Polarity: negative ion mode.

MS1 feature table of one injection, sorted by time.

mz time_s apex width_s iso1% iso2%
162.954 4558 1.4e3 210 - -
756.573 4558 1.2e3 230 34 -
985.617 4565 3.1e3 67 - -
987.632 4572 3.4e3 115 54 19
986.621 4576 1.9e3 67 - -
958.589 4579 9.8e2 66 - -
957.586 4590 1.9e3 59 - -
734.481 4600 1.2e3 101 43 -
712.496 4618 4.6e3 326 43 -
677.553 4618 4.1e3 437 47 -
797.547 4625 2.8e3 84 46 -
990.689 4632 3.1e3 192 69 33
687.554 4632 9.9e2 42 - -
737.401 4642 5.7e3 17 35 10
826.541 4646 2.0e3 45 - -
748.518 4649 1.3e3 66 44 33
934.511 4649 1.1e3 66 - -
932.512 4656 1.5e3 69 - -
971.559 4660 5.5e3 45 55 42
935.581 4663 1.5e4 38 57 19
758.547 4663 1.4e4 66 43 11
712.541 4663 1.2e4 62 40 11
657.353 4663 1.7e3 34 34 -
1223.545 4663 1.7e3 41 74 84
1155.556 4667 9.9e3 38 60 84
490.794 4667 7.1e3 38 54 -
327.199 4667 3.1e3 38 52 -
675.364 4667 2.6e3 34 39 8
1284.698 4667 1.6e3 41 71 37
1039.549 4667 1.3e3 45 47 -
998.578 4667 1.0e3 38 59 -
1117.566 4670 2.5e3 41 62 20
1065.551 4670 1.2e3 41 54 30
607.425 4684 1.3e3 59 44 -
621.440 4694 9.2e3 57 39 8
660.553 4694 1.0e3 266 - -
1027.590 4701 5.7e3 53 56 20
795.406 4701 1.3e3 57 50 72
1133.570 4705 2.1e3 53 67 87
949.572 4705 1.6e3 50 51 44
913.596 4708 3.9e3 46 56 19
479.802 4708 1.1e3 46 - -
962.611 4712 1.3e3 60 - -
975.596 4715 1.8e3 36 58 25
1095.577 4715 1.1e3 50 - -
679.549 4719 1.5e3 130 - -
992.694 4719 9.9e2 134 - -
861.548 4722 9.4e3 444 63 -
343.791 4722 2.7e3 336 52 -
659.550 4722 2.1e3 367 - -
229.196 4722 1.2e3 336 - -
641.576 4727 4.7e3 315 - -
701.543 4727 2.1e3 287 - -
826.564 4727 2.0e3 113 - -
765.560 4727 1.5e3 361 - -
864.548 4730 4.5e3 413 - -
690.581 4730 1.7e3 329 28 -
866.545 4730 9.9e2 375 - -
755.570 4734 2.1e3 127 - -
799.490 4737 6.7e3 36 45 12
753.483 4737 3.1e3 36 41 14
867.477 4737 1.7e3 32 42 -
702.545 4741 1.1e3 294 - -
1051.592 4758 1.8e3 49 - -
485.285 4758 1.1e3 18 - -
937.597 4762 1.4e3 45 58 -
983.603 4765 1.1e4 49 55 -
889.528 4765 1.5e3 49 24 -
747.474 4769 1.1e3 56 48 -
1052.595 4769 1.0e3 52 - -
162.954 4769 1.0e3 42 - -
809.503 4772 3.6e3 52 49 34
1122.642 4772 1.9e3 45 - -
819.494 4772 1.8e3 38 - -
277.218 4772 1.5e3 49 20 -
1061.487 4772 1.3e3 52 64 73
887.520 4776 9.8e3 49 49 -
863.546 4776 7.7e3 434 - -
993.499 4776 6.9e3 49 54 77
409.766 4776 3.8e3 49 50 -
773.526 4776 2.4e3 49 52 -
273.180 4779 1.8e3 49 50 -
955.510 4779 1.7e3 52 53 20
701.468 4779 1.4e3 49 - -
707.442 4779 1.1e3 59 35 -
865.546 4783 1.9e3 133 - -
1123.645 4783 1.3e3 52 46 -
997.495 4783 1.1e3 49 41 -
985.618 4793 1.2e4 45 57 18
815.504 4796 5.3e3 70 46 13
823.563 4796 4.6e3 70 40 11
831.509 4796 2.6e3 49 41 -
642.579 4796 2.2e3 301 - -
939.612 4796 1.4e3 45 57 -
1054.611 4796 1.3e3 45 35 -
843.535 4796 1.1e3 92 - -
575.144 4807 1.2e4 10 - -
741.500 4807 1.2e3 10 - -
1088.801 4811 2.8e3 18 - -
749.556 4811 1.1e3 14 - -
728.274 4828 2.2e3 21 30 -
714.819 4828 2.2e3 14 - -
716.816 4828 2.1e3 14 - -
843.959 4828 1.8e3 14 - -
841.962 4828 1.4e3 14 - -
460.914 4828 1.3e3 14 - -
712.822 4828 1.2e3 11 54 -
160.957 4828 1.1e3 17 - -
845.957 4828 1.0e3 11 - -
718.813 4828 1.0e3 17 - -
668.253 4831 5.3e3 21 30 6
710.264 4831 3.8e3 24 30 -
1041.642 4831 3.5e3 21 69 26
1049.292 4831 3.2e3 21 42 63
833.360 4831 2.9e3 21 48 64
590.055 4831 1.7e3 18 28 72
462.911 4831 1.5e3 14 - -
207.060 4831 1.3e3 17 - -
1178.433 4835 2.4e3 18 54 -
865.298 4835 1.6e3 18 - -
719.195 4835 1.5e3 14 - -
962.501 4835 1.0e3 18 71 -
1005.973 4845 1.3e3 20 - -
1105.968 4853 1.6e3 20 - -
668.253 4862 6.4e3 18 25 -
1041.642 4862 5.8e3 18 66 26
833.359 4862 5.6e3 18 48 76
710.263 4862 4.1e3 18 32 -
719.195 4862 3.4e3 18 - -
462.911 4862 3.0e3 11 - -
592.051 4862 2.9e3 18 - -
962.500 4862 2.0e3 18 51 -
599.374 4862 1.2e3 14 - -
1049.292 4866 6.1e3 18 48 72
1178.433 4866 5.6e3 18 53 24
590.054 4866 4.5e3 14 - -
865.298 4866 3.7e3 18 30 32
728.274 4866 2.9e3 18 30 -
207.060 4866 2.6e3 11 - -
160.957 4866 2.3e3 11 - -
1099.684 4866 2.0e3 14 76 -
659.396 4866 1.9e3 14 - -
464.908 4866 1.6e3 11 - -
1105.968 4885 1.8e3 104 - -
1005.973 4885 1.4e3 104 28 -
1205.962 4885 1.2e3 25 - -
865.298 4981 1.8e3 92 35 33
668.253 4988 3.2e3 77 27 -
710.263 4988 2.3e3 74 32 -
1051.289 4991 1.7e3 97 - -
728.274 4991 1.3e3 74 - -
1041.641 5012 3.2e3 92 - -
590.054 5012 1.2e3 92 - -
719.194 5012 1.1e3 81 43 -
835.355 5016 1.9e3 99 - -
833.358 5030 2.7e3 101 44 -
1042.644 5030 2.2e3 95 35 -
